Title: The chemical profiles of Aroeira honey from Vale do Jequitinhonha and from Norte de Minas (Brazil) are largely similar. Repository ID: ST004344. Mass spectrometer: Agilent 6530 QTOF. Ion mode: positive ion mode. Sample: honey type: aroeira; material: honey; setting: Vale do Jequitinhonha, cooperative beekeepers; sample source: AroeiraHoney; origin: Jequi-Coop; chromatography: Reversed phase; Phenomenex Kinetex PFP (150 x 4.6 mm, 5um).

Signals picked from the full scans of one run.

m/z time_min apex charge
166.959 4.53 1.7e3 -
250.085 4.53 1.0e3 -
232.134 4.54 3.3e3 -
277.150 4.55 1.9e3 -
295.160 4.55 1.0e3 -
140.957 4.56 2.1e3 -
198.930 4.56 1.2e3 -
382.147 4.60 1.1e3 -
419.316 4.61 1.4e3 -
116.931 4.62 1.5e3 -
198.933 4.62 1.0e3 -
142.906 4.62 9.8e2 -
134.945 4.63 1.0e3 -
328.132 4.64 1.3e3 -
193.930 4.64 1.2e3 -
219.049 4.65 1.6e3 -
441.802 4.65 1.3e3 -
140.999 4.66 1.3e3 -
382.147 4.66 1.1e3 -
119.036 4.68 1.1e3 -
109.944 4.69 3.2e3 -
121.029 4.69 2.5e3 -
179.070 4.69 1.2e3 -
371.313 4.69 1.1e3 -
102.946 4.69 1.1e3 -
125.928 4.70 1.6e3 -
122.096 4.71 2.7e3 -
279.159 4.71 2.0e3 -
104.010 4.71 1.4e3 -
315.158 4.71 1.4e3 -
151.029 4.71 1.3e3 -
234.149 4.71 1.3e3 -
123.116 4.71 1.1e3 -
236.148 4.71 9.7e2 -
297.241 4.72 1.8e3 -
273.186 4.72 1.1e3 -
127.071 4.73 1.1e3 -
194.081 4.73 9.7e2 -
244.942 4.74 1.9e3 -
300.143 4.74 1.8e3 -
